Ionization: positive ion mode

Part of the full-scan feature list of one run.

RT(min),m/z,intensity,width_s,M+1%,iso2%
0.71,441.880,5.6e1,4,-,-
0.71,215.918,5.1e1,3,-,-
0.71,701.788,5.0e1,2,-,-
0.71,269.953,4.4e1,4,-,-
0.71,524.898,4.3e1,4,-,-
0.71,327.900,3.9e1,4,-,-
0.72,151.038,1.2e2,3,-,-
0.72,672.836,1.0e2,3,-,-
0.72,268.953,9.7e1,4,-,-
0.75,320.867,4.2e2,2,-,-
0.77,510.786,2.1e2,3,-,-
0.77,846.628,1.0e2,3,-,-
0.77,512.785,8.8e1,3,-,-
0.77,1014.545,8.2e1,3,-,-
0.77,848.631,8.1e1,3,-,-
0.78,274.876,5.6e2,4,-,-
0.78,442.798,3.7e2,3,-,-
0.78,528.759,2.2e2,3,-,-
0.78,694.681,1.6e2,3,-,-
0.78,426.824,1.4e2,3,-,-
0.78,594.747,1.0e2,3,-,-
0.78,764.660,6.9e1,3,-,-
0.78,1098.518,6.3e1,4,-,-
0.78,1065.511,4.6e1,3,-,-
0.78,1236.462,3.9e1,4,-,-
0.78,1108.505,3.8e1,3,-,-
0.79,206.882,1.6e3,2,-,-
0.79,292.849,8.9e2,3,-,-
0.79,458.771,7.0e2,3,-,-
0.79,526.758,5.1e2,3,-,-
0.79,544.731,3.9e2,4,-,-
0.79,190.915,2.0e2,3,-,-
0.79,124.924,1.9e2,3,-,-
0.79,358.837,1.5e2,3,-,-
0.79,444.798,1.4e2,3,-,-
0.79,716.619,1.1e2,2,-,-
0.79,294.848,1.1e2,3,-,-
0.79,546.731,9.3e1,2,-,-
0.79,784.607,9.0e1,2,-,-
0.79,930.581,8.9e1,4,-,-
0.79,868.567,8.7e1,3,-,-
0.79,864.603,8.4e1,3,-,-
0.79,1022.516,5.8e1,3,-,-
0.79,1206.408,5.8e1,2,-,-
0.79,290.847,2.8e3,3,-,-
0.79,122.924,9.4e2,4,-,-
0.79,542.732,8.4e2,3,-,-
0.79,208.887,4.6e2,3,-,-
0.79,460.773,3.1e2,3,-,-
0.79,610.722,1.6e2,3,-,-
0.79,718.617,7.3e1,4,-,-
0.79,1158.470,4.9e1,3,-,-
0.79,1294.397,4.6e1,3,-,-
0.79,1442.351,4.3e1,2,-,-
0.79,1376.379,4.1e1,3,-,-
0.81,212.850,2.9e2,2,-,-
0.82,185.035,3.3e2,2,-,-
0.83,174.895,1.6e2,2,-,-
0.83,184.077,1.3e2,3,-,-
0.83,310.827,1.2e2,2,-,-
0.83,105.112,7.2e1,3,-,-
0.83,134.048,5.6e1,3,-,-
0.84,104.104,4.5e2,4,-,-
0.85,148.060,4.8e2,3,-,-
0.85,130.049,3.0e2,4,12,-
0.85,104.071,1.1e2,3,-,-
0.85,102.055,1.0e2,3,-,-
0.86,147.077,1.9e2,4,-,-
0.86,215.019,8.2e1,3,-,-
0.87,203.055,5.4e1,4,-,-
0.90,455.117,4.4e2,3,-,-
0.90,138.055,2.3e2,3,-,-
0.91,293.065,4.6e2,3,-,-
0.91,247.044,9.4e1,8,-,-
0.92,263.018,4.1e2,7,-,-
0.92,116.070,2.4e2,2,-,-
0.92,193.072,9.1e1,2,-,-
0.92,111.044,5.7e1,3,-,-
0.92,161.095,4.7e1,6,-,-
0.93,161.090,4.0e1,3,-,-
0.94,543.133,8.1e2,3,20,14
0.94,325.113,6.2e2,3,15,-
0.94,382.083,5.7e2,5,-,-
0.94,383.082,4.6e2,5,16,-
0.94,127.040,2.8e2,3,-,-
0.94,145.052,2.2e2,3,-,-
0.94,490.184,1.4e2,4,-,-
0.94,685.240,1.4e2,2,-,-
0.94,163.061,1.3e2,3,-,-
0.94,289.096,1.1e2,3,-,-
0.94,489.196,1.1e2,3,-,-
0.94,900.205,4.5e1,2,-,-
0.94,1227.367,3.8e1,3,-,-
0.95,343.126,3.1e2,3,-,-
0.95,145.050,1.8e2,3,-,-
0.95,707.217,1.2e2,4,-,-
0.95,1407.429,8.4e1,3,-,-
0.95,261.041,6.8e1,6,-,-
0.95,783.221,6.7e1,3,-,-
0.95,696.238,5.3e1,3,-,-
